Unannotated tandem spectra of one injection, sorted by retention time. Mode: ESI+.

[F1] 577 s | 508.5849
strong (>30%): 508.5820
medium (5-30%): 506.5682 441.2896 304.9931 177.1086 474.2993 184.8949 351.2335 271.3185 226.9595 440.1523 506.6753
weak (<5%): 296.3311 492.5480 256.3020 506.4781 254.2899 269.2977 471.1137 270.3144 505.5172

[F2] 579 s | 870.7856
strong (>30%): 226.9504
medium (5-30%): 566.8865 430.9117 362.9305 228.9568 294.9378 158.9628 227.9508 593.2737 702.8613 250.2459 499.9055 574.4849 345.1756 567.8827 326.8877 383.7747 594.2916 692.7816 200.9527 452.5361 691.7866

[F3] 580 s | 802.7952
strong (>30%): 226.9522 430.9158 498.8975 362.9288 158.9668
medium (5-30%): 566.8930 146.1160 294.9355 263.1173 522.5943 714.7604 364.9334 320.8590 330.8611 363.9402 412.9669 207.0985 630.5085 286.8652 634.8783 227.9576 315.1237

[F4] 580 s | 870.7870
strong (>30%): 226.9488
medium (5-30%): 362.9182 498.9034 566.8839 430.9169 158.9644 523.6415 242.9261 791.8624 567.8818 500.9109 634.8638 294.9511 367.0466 692.7961 522.5995 684.5594 868.5685 666.8557 327.0383 418.8564 352.8456

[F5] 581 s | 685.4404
strong (>30%): 685.4327
medium (5-30%): 158.9656 226.9504
weak (<5%): 566.8799 522.5991 362.9184 336.9164 683.6753 430.9158 547.8058 680.5508 268.9640 483.9389 384.1839 547.3540 551.8473 447.9106 294.9496 379.9145 498.8981 442.8318 618.7747

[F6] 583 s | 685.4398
strong (>30%): 685.4356
medium (5-30%): 226.9506 158.9641 522.5967
weak (<5%): 619.4034 566.8770 428.9245 498.8954 430.9177 311.9204 450.1874 634.7589 252.8752 683.4388 362.9320 249.1417 294.9318 354.8975 598.8956 615.1607 630.6287 396.9471

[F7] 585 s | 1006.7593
strong (>30%): 226.9506 158.9631
medium (5-30%): 362.9244 430.9146 466.5341 702.8589 634.8760 227.9489 498.8953 420.9041 555.2518 243.9387 186.9761 261.1487 343.1742 967.8372 704.8636 420.8143 834.3048 1004.5308 228.9506 278.1746

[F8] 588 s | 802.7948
strong (>30%): 226.9507 430.9109 362.9230
medium (5-30%): 566.8948 363.9185 634.8779 799.6789 256.9526 364.9414 431.3029 294.9688 460.9484 498.8978 760.8217 636.8865 663.7563 703.8690 488.3896 718.7369 216.9195 320.1364 799.5964

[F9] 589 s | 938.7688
strong (>30%): 226.9519 362.9276 430.9100 522.5952
medium (5-30%): 523.6013 634.8820 158.9649 770.8537 242.9204 632.2751 702.8633 935.8456 813.6359 838.8283 771.8469 815.7549 159.9651 498.8972 527.2274 555.2307 913.7860 363.9323

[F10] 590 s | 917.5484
strong (>30%): 917.5394 591.2563 226.9514 592.2626 494.5651 531.2358 609.2646 790.0143 610.2780 634.8689 785.9664 838.8420 453.5220 609.3179
medium (5-30%): 522.0715 549.2548 396.8567 498.9021 545.2289 568.3432 663.3718 607.2497

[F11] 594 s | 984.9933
strong (>30%): 522.5952 523.5988
medium (5-30%): 226.9518 158.9632 524.6023 692.7297 362.9174 260.9173 498.9048 612.2180 466.5317 920.2884 984.9874
weak (<5%): 242.9321 677.3518 430.9124 811.4118 982.7491 227.9520 456.9402 544.5411 897.7924

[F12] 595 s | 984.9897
strong (>30%): 522.5939 523.6015 226.9499
medium (5-30%): 158.9629 368.1914 362.9305 981.7432 242.9261 565.6122 838.8979 460.2341 899.5630 807.2657 810.8266 612.8524 540.9005 660.8154 293.2002 715.8357 867.2827 431.9180 464.2950

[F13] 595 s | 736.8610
strong (>30%): 226.9519 430.9119 362.9253 566.8814
medium (5-30%): 498.8979 158.9659 294.9367 495.5799 522.5895 289.9142 615.3530 511.3167 156.1365 310.9088 447.9055 672.6193 434.8972 634.8729 420.8221 404.8132 602.9302 671.8608

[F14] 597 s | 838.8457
strong (>30%): 226.9510 566.8884 430.9131 702.8658 634.8725 362.9264
medium (5-30%): 498.8943 838.8375 770.8436 158.9621 567.8911 704.8630 635.8740 431.9220 568.8944 703.8706 294.9393 159.9699
weak (<5%): 432.9240 474.8531 746.4507 754.5312

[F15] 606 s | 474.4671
strong (>30%): 474.4653
medium (5-30%): 472.4875 172.1174 226.9521 471.3243 268.9578 472.3380 200.9499 116.0525 277.1468 217.1013 471.1485 173.1157 205.1929 302.7550 158.9698 471.1053
weak (<5%): 174.9563 294.9414 306.8204 376.1979 376.8892

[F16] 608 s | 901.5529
strong (>30%): 901.5438 226.9499 593.2754 520.2460 519.2386 492.2559 594.2753
medium (5-30%): 591.2593 460.2288 592.2646 548.2742 533.2562 634.8788 521.2516 531.2411 609.2549 462.2447 757.4236 430.9164 814.5037 549.2757 158.9646

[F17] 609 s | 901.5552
strong (>30%): 901.5471 593.2746
medium (5-30%): 533.2556 520.2469 226.9509 869.5305 594.2792 549.2859 534.2578 492.2454 521.2524 592.2638 595.2802 870.5217 548.2809 362.9292 519.2372 591.2589 634.8757 460.2192 158.9639 883.5340

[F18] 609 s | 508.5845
strong (>30%): 508.5803
medium (5-30%): 506.5514
weak (<5%): 242.9267 441.3110 298.9165 256.3065 270.3142 362.9371 254.2758 440.1688 146.1116 506.4653 506.5137 235.1418 439.1588 506.4125 372.3669 505.0455 274.9380 464.5149 256.2599 506.6188

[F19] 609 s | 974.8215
strong (>30%): 226.9506 522.5943 362.9241
medium (5-30%): 523.6013 430.9121 566.8955 838.8484 702.8596 498.9002 158.9624 906.8335 227.9552 770.8460 524.5975 228.9539 294.9348 443.1427 824.3445 624.8456 673.2664 456.8427 609.3803

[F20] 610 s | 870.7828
strong (>30%): 226.9504 362.9255 566.8888 430.9109
medium (5-30%): 498.8989 634.8701 734.6684 158.9609 801.6769 326.8747 200.9478 294.9382 868.7839 407.3088 870.7802 363.9276 770.8597 146.1212 817.7917 457.2555 825.7623 181.0477

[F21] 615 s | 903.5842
strong (>30%): 226.9507
medium (5-30%): 158.9637 362.9267 634.8730 901.5477 498.9008 593.2747 770.8410 430.9145 732.4130 702.8599 594.2894 520.2460 592.2746 591.2617 567.2516 493.2523 566.8978 294.9417 627.2912 731.3979 733.4282

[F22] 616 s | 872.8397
strong (>30%): 226.9511 362.9247 430.9167 566.8864
medium (5-30%): 702.8646 498.8979 838.8333 634.8802 158.9621 703.8603 804.8422 294.9332 770.8426 425.2763 734.6826 363.9286 580.3047 265.9662 227.9539 735.6755 226.9852 667.8433

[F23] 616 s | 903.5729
strong (>30%): 226.9507 770.8502 901.5417
medium (5-30%): 362.9259 869.5247 158.9639 702.8627 634.8742 838.8325 430.9147 566.8865 294.9417 591.2553 903.5711 593.2775 899.7070 871.5329 903.5837 901.7024 462.8641 901.6497 488.8772

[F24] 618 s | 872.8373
strong (>30%): 226.9498 430.9141 566.8907 362.9257 498.9056 702.8705
medium (5-30%): 734.6562 838.8536 567.8985 770.8293 634.8834 736.6773 703.8784 158.9642 868.5650 363.9401 870.6982 294.9358 735.6695 869.5706 216.9309 870.7966

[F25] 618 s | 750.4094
strong (>30%): 709.3779 711.3743 710.3859
medium (5-30%): 226.9520 447.8921 712.3758 362.9235 746.8485 233.2347 747.8621 708.7554 726.4882 686.4254 431.9100 242.2756 634.8977 654.3132 746.5486 301.1775 655.3165 702.8491 528.4200

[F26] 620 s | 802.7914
strong (>30%): 226.9524 158.9643 498.8993 430.9122
medium (5-30%): 362.9229 734.6519 566.8885 735.6909 634.8859 158.9847 449.0440 499.9142 569.3727 800.5287 726.6173 294.9350 702.8959 105.0709 256.2636 393.9868 800.8183 227.9533

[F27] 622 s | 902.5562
strong (>30%): 226.9521 634.8712 362.9241 702.8619 158.9659 770.8520
medium (5-30%): 566.8923 838.8389 575.2760 520.2430 576.2785 626.2692 593.2722 151.1535 430.9184 547.2567 550.3272 594.2753 591.2517 498.8983 532.2247 642.4245

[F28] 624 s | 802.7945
strong (>30%): 226.9516 158.9626
medium (5-30%): 498.8980 430.9184 522.6339 566.8804 362.9304 735.6700 522.5895 770.8506 773.4563 634.8680 90.9788 239.2337 734.7261 456.8340 531.3254 717.7660 328.8952 523.6005 635.8672 425.3425

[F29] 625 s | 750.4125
strong (>30%): 709.3801 710.3838 711.3796
medium (5-30%): 712.3810 693.3487 713.3837
weak (<5%): 695.3454

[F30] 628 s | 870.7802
strong (>30%): 226.9522 430.9146
medium (5-30%): 566.8959 228.9538 735.6675 867.5719 498.9033 158.9656 702.8646 634.8760 831.2871 830.2882 489.8376 734.6628 291.1425 362.9245 378.2582 227.9504 434.8980 767.5394 790.7665 364.9835

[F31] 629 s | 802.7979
strong (>30%): 226.9513
medium (5-30%): 158.9645 734.6638 566.8970 498.9048 362.9259 430.9139 709.3875 522.6017 735.6658 702.8783 736.6691 672.6257 362.2286 294.9388 611.8685 230.9306 634.8712 397.0151 159.9663 355.1981 782.5718

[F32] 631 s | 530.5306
strong (>30%): 530.5270 226.9506
medium (5-30%): 158.9631 362.9218
weak (<5%): 430.9096 528.5558 166.9161 488.4679 164.9702 527.5560 527.3400 277.1467 464.1843 187.0116 391.2266 461.9529 354.8943 450.2851 276.2131 473.2416 527.2850 295.0097

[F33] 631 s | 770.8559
strong (>30%): 226.9519 362.9237 430.9150
medium (5-30%): 498.9006 566.8882 158.9626 634.8759 473.0753 417.0079 294.9420 702.8495 345.1615 770.8550 767.5076 707.6174 364.9295 227.9524 289.0936 109.9137 401.2227 514.8857 147.1177

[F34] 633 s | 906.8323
strong (>30%): 226.9514 362.9256
medium (5-30%): 770.8475 904.5623 634.8740 702.8701 498.8983 566.8859 430.9186 158.9636 227.9573 294.9467 575.2706 903.5602 629.2394 581.2742 703.8611 625.2651 369.2010 563.2442 568.5944 902.5548

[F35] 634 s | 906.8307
strong (>30%): 226.9506 362.9284 634.8754 770.8480 430.9148 702.8613 158.9641
medium (5-30%): 566.8902 904.5681 903.5545 498.9003 294.9396 838.8472 906.8237 582.2773 541.2576 494.5589 771.8480 607.2688 635.8682 629.2307 405.2303

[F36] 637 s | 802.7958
strong (>30%): 226.9513 430.9141 362.9247 158.9628
medium (5-30%): 734.6580 498.9011 735.6640 522.5945 799.6179 800.6368 388.8527 499.9003 228.9570 598.8043 162.9442 770.8886 115.0470 772.4994 227.9539 352.8403 510.8140 756.6609

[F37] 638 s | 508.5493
strong (>30%): 508.5454
medium (5-30%): 256.2631 284.2922
weak (<5%): 284.3265 441.2983 439.1422 506.5769 323.1814 444.8622 446.3159 286.2898 271.3165 362.2853 492.5363 250.1895 284.1823 465.5236 156.1742 135.1156 226.9488 256.2956 506.4197

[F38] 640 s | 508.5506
strong (>30%): 508.5464
medium (5-30%): 256.2649 284.2940
weak (<5%): 441.2951 284.3368 493.5719 505.1264 505.5201 506.5767 496.9381 506.5427 189.0861 226.9560 340.3564 447.9027 254.2767 376.0478 443.0089 326.3350 327.3382 169.1946 371.1552

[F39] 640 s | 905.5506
strong (>30%): 226.9511 903.5610 634.8773 702.8647
medium (5-30%): 158.9635 362.9302 770.8505 566.8933 430.9177 581.2731 608.2584 582.2774 227.9518 565.2445 462.2076 522.2291 888.5384 635.8705 294.9381 539.2416 549.2429 509.2097

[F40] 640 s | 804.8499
strong (>30%): 226.9518 634.8738 430.9113 566.8860
medium (5-30%): 362.9244 734.6615 498.8986 736.6639 531.8354 735.6661 802.7783 801.6882 227.9676 158.9630 635.8643 295.9407 385.1842 702.8483 200.9586 802.6579 802.7148 557.0507

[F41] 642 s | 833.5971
strong (>30%): 226.9517 833.5900 158.9638
medium (5-30%): 702.8604 566.8909 362.9282 430.9187 634.8768 498.8997 407.8799 218.9295 245.1127 433.0081 439.1469 193.1087 294.9446 295.9443 522.6117 711.5208 770.6040 655.3898 490.8874

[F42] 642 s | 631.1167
strong (>30%): 226.9519 362.9245 430.9129 158.9643
medium (5-30%): 631.1125 566.8910 498.9044 294.9475 530.5257 625.5331 263.1312 227.9555 447.9085 228.9542 499.9159 532.5427 531.5394 326.8776 379.9214 363.9279 629.4867
weak (<5%): 290.9054

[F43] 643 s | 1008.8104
strong (>30%): 226.9524
medium (5-30%): 838.8369 702.8665 430.9167 498.9185 158.9631 938.7464 467.1260 1008.8090 875.6856 277.1100 919.7753 936.9856 1005.9507 268.9594 827.7812 634.8665 1007.0628 559.8057 604.8677 737.6896 494.5728

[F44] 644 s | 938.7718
strong (>30%): 226.9501 634.8709 430.9090
medium (5-30%): 522.5947 362.9250 294.9357 702.8666 498.9005 770.8486 566.8799 703.8654 935.6519 523.5871 934.5482 500.9103 158.9639 935.5494 906.7934 838.8440 362.8221 550.2601 702.9587

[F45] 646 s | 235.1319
strong (>30%): 235.1294
medium (5-30%): 115.0574 219.1230 187.8859 233.2102 176.1452 151.8610 212.8979

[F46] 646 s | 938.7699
strong (>30%): 226.9507 362.9286
medium (5-30%): 634.8750 566.8927 430.9140 158.9648 498.8962 522.5979 523.6039 936.5335 770.8498 330.2422 193.0056 703.1915 310.9192 480.8174 806.6323 595.2653 545.2276 432.9360 569.4004 329.2447

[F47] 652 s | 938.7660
strong (>30%): 226.9511 362.9226
medium (5-30%): 498.8947 158.9624 522.5963 770.8586 566.8930 430.9077 936.5974 935.9193 686.8843 363.9344 523.6068 634.8787 703.8658 936.8975 123.9394 607.2864 371.1919 544.2307 523.1626 734.8339

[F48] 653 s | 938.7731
strong (>30%): 226.9495 158.9639
medium (5-30%): 498.9041 362.9264 566.8816 770.8481 430.9146 634.8787 523.6096 551.2623 498.1184 935.5732 660.8059 702.8527 744.7507 207.1017 325.0910 392.8987 421.9096 488.8118 934.5727 936.8585

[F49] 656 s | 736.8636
strong (>30%): 226.9530 430.9144 362.9265
medium (5-30%): 734.6635 734.8382 158.9650 294.9352 702.8531 498.9015 90.9806 637.8268 420.9205 732.9863 227.9579 329.2415 663.7864 441.3089 295.9367 702.3958 291.1898 395.8933 541.2668

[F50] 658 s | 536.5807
strong (>30%): 536.5777
medium (5-30%): 284.2920 534.5947 97.0982 256.2605 506.2713 254.2870 257.2651 336.9496 504.8347 100.1200 420.8798 329.1116 226.9472 298.9196 265.9663 268.2954 271.3129 400.9586 230.9261 494.5515 284.8063

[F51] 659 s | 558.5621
strong (>30%): 558.5582
medium (5-30%): 226.9501 255.2835 516.5126 294.9414 556.5685 425.0388 230.9301 340.3597 216.9227 555.3275 420.8789 160.9761 284.3230 352.8971 439.1378 496.3521 556.5043 555.8491 493.1160

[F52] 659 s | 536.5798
strong (>30%): 536.5770
medium (5-30%): 284.2955 226.2554 268.9774 129.9898 362.9332 200.9753 268.2993 226.9485 440.1310 478.5344 492.5372 158.9655
weak (<5%): 534.5719 159.9626 160.9711 299.3191 308.9157 408.2893 282.3163 285.2974 533.8207

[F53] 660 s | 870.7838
strong (>30%): 226.9511 430.9107
medium (5-30%): 362.9267 158.9652 566.8904 227.9532 498.9061 867.7034 734.6584 868.5830 220.9981 700.9940 522.6082 594.2444 420.8474 431.9354 867.6460 259.9121 570.8702 734.8270 336.2195 728.4863

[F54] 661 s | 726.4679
strong (>30%): 685.4371 686.4395
medium (5-30%): 687.4392

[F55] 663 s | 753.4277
strong (>30%): 685.4354 686.4382
medium (5-30%): 687.4395 753.4218 709.3783 226.9538 726.4648 711.3761 710.3804 712.3849
weak (<5%): 362.9238 750.5300 239.2398 688.4518 158.9612 566.8919 498.3271 638.8027 251.0715 329.2526 447.9063 109.1222

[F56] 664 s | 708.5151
strong (>30%): 708.5083 495.2642 663.4509 664.4571 439.1994 552.3276 226.9490
medium (5-30%): 496.2662 551.3279 607.3858 665.4577 158.9702 294.9311 371.8828 497.2621 705.4759 383.1440 706.5973 177.1243 440.2152 608.4028 669.4470

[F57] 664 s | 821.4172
strong (>30%): 685.4358 686.4415 226.9509
medium (5-30%): 687.4482 430.9160 158.9679 362.9293 484.3029 120.0792 90.9769 162.1133 465.2312 688.8896 310.2709 156.1349 158.1878 161.1021 638.8732 404.9220 565.6415 160.1312 488.8328

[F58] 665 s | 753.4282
strong (>30%): 685.4344 686.4363
medium (5-30%): 753.4198 226.9529 687.4450 336.9314 362.9237 710.3854 709.3776 711.3760
weak (<5%): 712.3714 688.4438 123.0813 135.0091 711.6308 184.1025 495.2749 121.0998 200.9583 438.3524 697.6410 310.9654

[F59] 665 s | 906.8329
strong (>30%): 226.9515
medium (5-30%): 362.9263 770.8442 634.8762 702.8713 566.8842 430.9196 838.8232 498.8969 294.9379 357.1587 686.4231 227.9534 245.1800 247.0979 301.2158 244.2684 255.0259 241.1770 502.9227 635.8741 294.9687

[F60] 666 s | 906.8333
strong (>30%): 226.9519 634.8717 770.8549
medium (5-30%): 362.9254 430.9107 702.8602 294.9416 904.5651 635.8759 703.8561 838.8520 498.9032 566.8857 904.6935 299.0883 515.2404 621.3325 355.0817 573.4312 903.6476 567.8894 629.2557

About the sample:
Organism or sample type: Cyanobacteria
Mass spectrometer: maXis
Preparation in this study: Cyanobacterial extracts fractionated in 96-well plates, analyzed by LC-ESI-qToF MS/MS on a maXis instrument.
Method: LC-ESI-qToF MS/MS, maXis
Dataset: Cyanobacteria
